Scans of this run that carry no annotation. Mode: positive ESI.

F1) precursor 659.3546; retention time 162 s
[120.082, 4], [141.105, 8], [169.098, 32], [199.107, 16], [217.136, 6], [227.106, 29], [229.124, 13], [245.124, 8], [247.127, 11], [298.154, 6], [316.166, 15], [326.179, 7], [344.183, 100], [345.190, 20], [374.169, 5], [413.224, 7], [491.248, 11], [588.318, 5]

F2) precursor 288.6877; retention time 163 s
[70.066, 9], [86.098, 6], [101.030, 8], [110.073, 85], [111.070, 9], [116.070, 7], [122.078, 6], [136.078, 5], [138.068, 11], [155.086, 5], [165.101, 8], [169.097, 8], [176.046, 8], [178.136, 76], [190.101, 8], [206.133, 8], [208.028, 6], [211.101, 8], [222.142, 5], [223.156, 100], [224.160, 5], [233.142, 5], [245.087, 5], [251.156, 25], [270.175, 5], [286.195, 5]

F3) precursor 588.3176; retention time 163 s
[120.084, 12], [132.085, 8], [155.118, 8], [170.060, 6], [179.113, 7], [183.116, 10], [199.109, 63], [200.114, 7], [211.149, 26], [213.088, 7], [213.154, 6], [215.135, 12], [217.132, 25], [218.132, 7], [226.159, 8], [227.104, 71], [228.109, 11], [229.121, 35], [230.111, 7], [234.146, 7], [235.181, 7], [237.160, 9], [245.123, 21], [247.133, 11], [263.144, 20], [281.111, 7], [294.722, 10], [326.179, 19], [344.180, 100], [345.181, 21], [360.151, 8], [378.170, 12], [382.017, 7], [401.162, 9], [491.259, 13], [512.443, 6]

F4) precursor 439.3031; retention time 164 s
[70.067, 10], [86.097, 15], [98.061, 8], [116.070, 16], [183.150, 99], [184.152, 14], [211.145, 100], [212.150, 9], [229.156, 30], [324.225, 5], [326.206, 18], [327.211, 5]

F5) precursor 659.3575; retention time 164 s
[120.082, 5], [141.102, 12], [169.097, 32], [199.110, 13], [217.134, 11], [227.104, 28], [229.120, 16], [245.125, 5], [247.128, 7], [298.155, 7], [316.168, 10], [326.171, 6], [344.182, 100], [345.183, 14], [374.177, 5], [491.248, 12]

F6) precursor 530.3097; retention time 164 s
[70.064, 6], [120.082, 10], [127.088, 19], [155.082, 25], [183.150, 4], [217.134, 21], [218.135, 5], [229.155, 100], [230.156, 22], [245.126, 15], [270.146, 5], [284.138, 7], [286.178, 15], [287.179, 6], [302.148, 7], [383.229, 22], [384.228, 5], [393.212, 5]

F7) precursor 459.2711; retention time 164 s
[70.068, 19], [98.061, 5], [139.053, 9], [153.100, 7], [166.085, 7], [169.133, 18], [185.055, 7], [185.160, 6], [195.117, 15], [197.129, 15], [199.130, 6], [229.160, 19], [230.116, 5], [231.113, 6], [244.165, 6], [245.158, 6], [254.089, 5], [263.144, 100], [264.142, 14], [266.167, 4], [289.157, 7], [292.134, 5], [297.090, 5], [310.105, 6], [311.027, 5], [320.141, 4], [326.237, 5], [341.046, 6], [352.056, 4], [360.192, 97], [361.198, 18], [364.215, 12], [371.955, 8], [398.231, 5], [424.194, 6], [427.087, 5]

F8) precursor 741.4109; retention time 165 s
[120.084, 6], [155.083, 14], [183.149, 19], [217.135, 16], [230.115, 100], [231.117, 9], [240.168, 10], [245.126, 10], [252.136, 15], [253.142, 5], [268.162, 5], [269.171, 5], [284.135, 11], [302.155, 11], [337.226, 33], [338.231, 8], [347.200, 5], [365.215, 17], [366.220, 8], [371.202, 7], [387.417, 4], [399.202, 6], [440.244, 4], [484.291, 39], [485.299, 12], [512.289, 48], [513.287, 8], [594.328, 14], [595.326, 8], [724.364, 4]

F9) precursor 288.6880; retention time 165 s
[70.064, 8], [86.092, 6], [95.063, 9], [102.103, 5], [110.071, 100], [111.077, 12], [116.073, 5], [118.076, 4], [122.071, 5], [132.078, 6], [138.062, 12], [155.094, 7], [160.095, 4], [172.069, 4], [178.136, 60], [179.136, 8], [192.084, 7], [195.152, 5], [202.821, 8], [206.129, 25], [219.150, 5], [220.142, 5], [223.156, 46], [233.133, 8], [234.039, 6], [234.146, 4], [247.107, 5], [251.150, 18]

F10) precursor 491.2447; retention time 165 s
[70.065, 8], [104.054, 25], [116.071, 28], [120.084, 25], [136.081, 9], [139.053, 8], [152.069, 7], [153.100, 9], [166.094, 10], [181.097, 35], [184.155, 8], [186.167, 8], [201.107, 57], [207.128, 8], [215.074, 8], [217.137, 100], [218.144, 11], [223.074, 7], [226.159, 9], [229.108, 29], [230.148, 14], [234.126, 8], [235.146, 7], [245.130, 71], [263.137, 38], [264.133, 17], [284.171, 9], [300.149, 12], [328.157, 10], [350.134, 8], [358.170, 14], [360.186, 24], [376.166, 82], [377.172, 9], [379.181, 12], [467.270, 10]

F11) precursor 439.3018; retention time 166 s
[70.065, 9], [86.099, 19], [98.060, 11], [116.071, 12], [140.141, 5], [183.149, 77], [184.150, 15], [185.159, 4], [211.145, 100], [212.145, 12], [229.155, 34], [230.159, 7], [324.233, 7], [326.208, 27]

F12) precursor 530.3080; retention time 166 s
[120.084, 6], [127.088, 23], [155.083, 22], [183.149, 5], [217.134, 13], [229.156, 100], [230.155, 7], [245.128, 9], [284.139, 8], [286.179, 14], [383.229, 16]

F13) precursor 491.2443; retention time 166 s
[70.063, 9], [95.042, 8], [104.053, 29], [116.068, 56], [120.081, 28], [132.048, 9], [162.060, 8], [171.092, 10], [181.096, 15], [184.103, 7], [201.106, 55], [209.080, 7], [212.102, 9], [217.134, 100], [229.101, 67], [233.133, 8], [235.161, 8], [244.140, 8], [245.131, 80], [246.123, 8], [247.127, 7], [249.115, 7], [256.145, 9], [263.141, 59], [264.143, 16], [269.118, 7], [272.096, 7], [302.176, 9], [328.169, 15], [329.172, 9], [358.156, 22], [360.187, 21], [374.701, 7], [376.169, 80], [377.173, 16], [409.219, 8]

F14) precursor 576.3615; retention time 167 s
[110.071, 19], [116.069, 15], [120.079, 6], [138.067, 6], [147.095, 6], [167.081, 6], [178.134, 25], [180.138, 6], [183.147, 50], [184.153, 12], [206.135, 9], [211.144, 69], [213.143, 6], [223.155, 77], [224.166, 12], [227.110, 6], [229.155, 14], [235.151, 7], [244.080, 6], [250.081, 8], [251.151, 100], [252.157, 22], [253.145, 11], [291.220, 6], [324.225, 6], [326.210, 31], [330.198, 9], [335.220, 7], [353.661, 7], [382.203, 9], [432.172, 7], [439.295, 9], [440.290, 7], [461.303, 14], [546.226, 7], [576.358, 11]

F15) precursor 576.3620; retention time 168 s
[110.071, 18], [167.080, 5], [167.155, 5], [178.131, 15], [179.131, 6], [183.151, 26], [184.147, 17], [188.076, 5], [194.120, 4], [198.137, 4], [199.107, 6], [206.127, 9], [211.146, 100], [212.148, 5], [213.124, 5], [223.152, 88], [224.158, 12], [229.155, 14], [230.129, 5], [233.132, 5], [251.153, 53], [252.150, 8], [296.222, 5], [324.232, 7], [326.206, 28], [328.208, 6], [338.144, 5], [360.187, 6], [420.238, 6], [437.263, 5], [439.280, 5], [458.234, 4], [461.290, 6], [462.299, 5], [478.259, 4], [558.343, 5]

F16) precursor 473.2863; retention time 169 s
[70.067, 12], [112.114, 4], [141.067, 4], [142.060, 4], [148.086, 4], [181.088, 4], [183.146, 8], [211.141, 5], [217.132, 42], [218.132, 7], [226.105, 4], [229.156, 100], [230.153, 22], [245.130, 14], [246.059, 4], [246.126, 5], [247.052, 12], [248.062, 6], [266.125, 4], [312.185, 5], [313.098, 5], [326.789, 5], [340.139, 5], [342.176, 5], [353.109, 4], [353.241, 5], [360.138, 5], [374.652, 5], [376.218, 13]

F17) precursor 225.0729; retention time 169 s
[152.051, 8], [153.045, 7], [170.061, 5], [178.035, 6], [179.060, 100], [180.065, 27], [181.073, 8], [196.088, 5], [197.076, 5], [207.057, 44], [208.057, 5]

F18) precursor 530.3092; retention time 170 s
[70.066, 5], [120.082, 7], [127.089, 22], [155.082, 28], [183.150, 6], [217.132, 8], [229.155, 100], [230.158, 14], [245.131, 6], [284.140, 12], [286.177, 8], [302.149, 8], [383.229, 11]

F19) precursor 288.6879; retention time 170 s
[70.065, 12], [86.098, 20], [95.063, 15], [109.004, 5], [110.073, 88], [111.077, 8], [116.070, 22], [117.075, 11], [138.063, 5], [150.110, 5], [154.088, 5], [156.080, 5], [158.088, 4], [178.134, 100], [179.137, 21], [206.133, 7], [207.134, 4], [217.107, 4], [223.157, 63], [224.159, 14], [233.104, 6], [251.150, 16]

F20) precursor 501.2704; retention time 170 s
[70.065, 17], [120.079, 21], [127.081, 9], [136.078, 10], [155.082, 28], [183.090, 11], [183.149, 41], [184.080, 17], [188.109, 10], [204.140, 10], [211.147, 9], [213.090, 25], [217.134, 15], [218.132, 8], [229.096, 39], [230.114, 100], [231.117, 12], [233.128, 10], [245.126, 18], [252.137, 14], [253.125, 8], [261.124, 18], [263.134, 7], [269.156, 8], [290.162, 10], [301.202, 6], [302.151, 10], [337.223, 25], [338.232, 7], [349.180, 9], [363.170, 8], [365.221, 12], [388.200, 6], [390.178, 7], [399.200, 12], [408.193, 7]

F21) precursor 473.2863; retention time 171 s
[70.069, 4], [120.081, 6], [183.158, 5], [211.094, 4], [217.136, 66], [218.141, 7], [229.154, 100], [245.135, 13], [247.054, 10], [263.140, 5], [376.231, 4]

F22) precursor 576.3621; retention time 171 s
[110.071, 23], [126.053, 5], [127.086, 7], [155.086, 5], [169.097, 5], [178.134, 44], [179.138, 7], [183.150, 26], [184.079, 5], [184.151, 5], [188.120, 6], [211.142, 60], [212.141, 25], [217.126, 6], [218.123, 5], [223.156, 67], [224.165, 9], [227.071, 6], [229.154, 16], [234.127, 9], [251.152, 100], [251.252, 5], [252.150, 12], [263.129, 7], [285.161, 5], [326.203, 46], [327.211, 11], [347.170, 7], [364.081, 5], [374.181, 6], [434.288, 6], [461.291, 10], [462.288, 7], [471.219, 5], [481.248, 5], [565.612, 7]

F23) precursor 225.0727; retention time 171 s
[120.046, 7], [152.050, 7], [153.041, 6], [170.058, 6], [171.056, 9], [179.060, 100], [180.062, 20], [181.084, 8], [196.085, 6], [199.099, 4], [207.056, 72], [208.059, 8]

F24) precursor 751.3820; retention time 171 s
[70.068, 20], [73.082, 13], [155.086, 12], [166.091, 12], [169.137, 17], [181.106, 16], [197.127, 28], [212.107, 13], [228.119, 14], [233.132, 38], [244.165, 12], [261.132, 39], [262.141, 12], [263.142, 54], [265.129, 12], [293.097, 13], [303.163, 12], [326.174, 72], [327.175, 18], [328.174, 14], [331.195, 11], [337.214, 13], [342.177, 14], [374.197, 12], [376.164, 13], [383.214, 12], [392.186, 25], [423.211, 11], [458.194, 12], [461.233, 23], [462.237, 16], [464.258, 11], [489.240, 100], [490.240, 15], [491.241, 17], [751.380, 16]

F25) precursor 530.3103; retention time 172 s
[127.088, 17], [155.082, 21], [217.134, 4], [229.158, 100], [230.159, 7], [284.141, 5]

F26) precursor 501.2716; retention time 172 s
[70.066, 10], [120.083, 9], [136.076, 9], [155.082, 25], [156.083, 8], [167.081, 4], [183.151, 24], [185.092, 6], [188.107, 4], [204.143, 6], [213.088, 19], [217.135, 19], [230.115, 100], [231.119, 12], [233.132, 23], [240.178, 5], [245.128, 12], [252.137, 12], [253.138, 8], [261.126, 16], [269.161, 5], [301.190, 8], [302.156, 5], [329.182, 6], [337.225, 19], [338.227, 12], [365.216, 11], [387.199, 6], [390.190, 5], [399.201, 5], [408.190, 4], [415.199, 6], [476.258, 5], [484.297, 4]

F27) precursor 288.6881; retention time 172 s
[70.066, 16], [83.062, 7], [84.041, 4], [93.040, 4], [95.060, 13], [110.073, 100], [111.077, 4], [116.073, 16], [138.063, 4], [155.099, 4], [161.072, 4], [162.052, 4], [178.136, 42], [179.131, 7], [183.153, 4], [192.154, 4], [198.084, 5], [207.138, 4], [223.156, 52], [224.159, 11], [229.174, 4], [251.146, 9], [263.843, 5], [270.218, 4]

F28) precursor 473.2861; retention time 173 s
[120.083, 11], [131.047, 5], [141.097, 5], [152.077, 4], [178.031, 5], [181.101, 4], [183.152, 14], [211.147, 5], [213.162, 12], [214.094, 4], [217.136, 76], [218.134, 22], [229.154, 100], [230.163, 8], [242.162, 6], [242.887, 7], [245.128, 6], [247.050, 14], [248.060, 5], [261.128, 4], [263.143, 4], [282.162, 6], [324.180, 4], [343.168, 4], [361.205, 6], [376.271, 4], [410.170, 5]

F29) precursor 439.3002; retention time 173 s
[70.066, 10], [86.098, 13], [94.980, 7], [98.061, 16], [120.079, 5], [151.119, 7], [154.088, 6], [156.104, 6], [168.121, 7], [169.097, 5], [183.153, 35], [195.117, 7], [197.162, 6], [211.144, 32], [213.125, 5], [214.056, 6], [221.070, 7], [223.150, 6], [229.155, 100], [230.155, 33], [242.996, 5], [243.096, 5], [252.142, 5], [275.143, 5], [281.075, 8], [284.128, 5], [288.107, 7], [288.994, 6], [324.226, 7], [326.210, 50], [327.213, 6], [328.221, 5], [349.014, 7], [399.211, 5], [408.182, 5], [430.281, 7]

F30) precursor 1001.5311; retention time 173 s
[155.083, 12], [183.147, 16], [217.141, 13], [229.158, 7], [230.116, 75], [231.120, 7], [233.134, 17], [240.172, 6], [245.131, 7], [252.140, 32], [261.131, 8], [262.128, 6], [268.168, 15], [302.156, 8], [337.225, 100], [338.228, 23], [365.221, 54], [366.223, 22], [391.186, 7], [408.201, 11], [415.207, 8], [440.256, 13], [467.267, 6], [476.248, 10], [484.297, 6], [512.287, 6], [528.280, 9], [563.269, 9], [577.300, 9], [578.295, 6], [594.327, 62], [595.331, 21], [741.395, 9], [772.412, 10], [773.421, 7], [1001.520, 34]

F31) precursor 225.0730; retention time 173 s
[152.046, 4], [153.048, 9], [170.059, 8], [179.063, 100], [180.064, 21], [181.076, 6], [207.055, 74], [208.061, 4]

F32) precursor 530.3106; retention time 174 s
[127.088, 18], [155.082, 23], [229.157, 100], [230.159, 9], [284.139, 7]

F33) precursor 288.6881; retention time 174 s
[70.064, 19], [94.051, 5], [95.061, 7], [110.072, 100], [111.072, 10], [116.069, 11], [161.104, 6], [178.134, 60], [179.136, 7], [193.163, 4], [206.128, 12], [211.138, 4], [220.151, 4], [223.156, 68], [224.162, 11], [233.128, 5], [234.119, 5], [247.157, 4], [251.155, 18]

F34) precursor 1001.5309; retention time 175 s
[136.078, 13], [155.077, 19], [183.149, 26], [204.139, 8], [229.155, 11], [230.111, 40], [233.139, 9], [234.132, 9], [252.136, 19], [261.125, 36], [269.167, 13], [312.129, 9], [337.224, 100], [338.234, 19], [365.221, 46], [366.223, 16], [374.344, 7], [376.221, 8], [390.179, 7], [391.185, 7], [399.208, 7], [408.187, 12], [415.199, 10], [462.277, 12], [476.249, 11], [484.298, 11], [505.251, 9], [506.259, 7], [512.283, 13], [528.280, 11], [594.325, 63], [595.318, 22], [741.387, 13], [742.409, 10], [744.419, 8], [772.408, 14]

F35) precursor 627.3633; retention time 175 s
[70.068, 14], [141.112, 8], [154.071, 10], [155.084, 27], [159.088, 9], [169.130, 8], [173.082, 10], [183.150, 14], [217.133, 37], [225.077, 7], [229.156, 82], [230.158, 7], [235.112, 7], [240.163, 16], [245.130, 25], [246.156, 8], [252.142, 10], [263.150, 10], [264.133, 9], [276.169, 8], [285.144, 9], [286.177, 26], [287.176, 18], [309.914, 8], [337.217, 10], [338.231, 13], [365.225, 17], [383.235, 100], [384.243, 13], [399.209, 11], [415.301, 9], [440.210, 8], [466.705, 10], [480.279, 10], [484.295, 14], [513.295, 8]

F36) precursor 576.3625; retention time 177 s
[70.063, 5], [86.097, 5], [110.074, 38], [111.070, 5], [116.071, 6], [138.065, 7], [155.088, 5], [167.085, 6], [168.161, 5], [178.133, 36], [183.150, 44], [184.151, 6], [206.129, 10], [211.145, 90], [214.130, 5], [223.156, 97], [224.160, 12], [229.155, 13], [251.151, 100], [252.157, 8], [279.132, 5], [324.225, 14], [326.209, 39], [330.187, 12], [348.192, 6], [350.176, 7], [353.936, 7], [376.678, 5], [380.187, 5], [385.174, 4], [433.291, 6], [443.187, 5], [461.283, 16], [509.662, 4], [533.313, 5], [576.358, 12]

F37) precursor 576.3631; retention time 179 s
[110.071, 76], [111.070, 7], [116.072, 7], [127.079, 8], [138.063, 10], [178.134, 18], [183.151, 83], [184.155, 7], [205.142, 8], [206.124, 15], [211.143, 100], [212.148, 9], [223.156, 90], [225.125, 7], [226.149, 8], [228.180, 11], [229.150, 20], [234.136, 13], [251.152, 65], [252.154, 17], [253.155, 8], [310.071, 7], [319.218, 7], [324.222, 21], [326.206, 81], [328.209, 7], [330.188, 11], [355.100, 7], [429.237, 8], [433.294, 11], [439.297, 7], [457.252, 8], [461.285, 10], [483.936, 13], [562.266, 7], [576.364, 9]

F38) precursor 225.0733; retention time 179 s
[152.048, 7], [153.042, 5], [170.060, 6], [171.053, 4], [179.060, 100], [180.061, 12], [181.074, 8], [207.057, 33], [208.057, 12]

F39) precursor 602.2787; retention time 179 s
[70.064, 7], [116.069, 5], [120.082, 4], [167.081, 15], [217.135, 100], [218.139, 16], [229.155, 5], [243.080, 9], [245.128, 49], [246.136, 13], [250.112, 5], [257.102, 5], [263.140, 7], [340.133, 22], [341.133, 6], [363.303, 4]

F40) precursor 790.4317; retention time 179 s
[70.064, 6], [120.083, 12], [136.074, 12], [137.076, 5], [155.078, 17], [187.099, 5], [217.123, 7], [229.157, 71], [230.161, 13], [233.125, 14], [233.240, 5], [245.131, 11], [252.134, 5], [261.122, 24], [262.130, 9], [286.180, 49], [287.176, 5], [288.171, 7], [302.144, 5], [318.148, 5], [365.213, 4], [383.232, 100], [384.233, 23], [385.242, 4], [390.178, 16], [408.193, 6], [409.193, 4], [477.298, 5], [505.247, 4], [530.295, 19], [531.296, 6], [562.387, 4], [627.351, 4], [677.312, 4], [680.684, 4], [703.336, 4]

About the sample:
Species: Pseudomonas aeruginosa
Mass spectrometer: microTOF LC
Run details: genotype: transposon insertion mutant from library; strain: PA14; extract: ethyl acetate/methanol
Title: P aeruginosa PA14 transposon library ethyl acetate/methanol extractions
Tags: proteomics
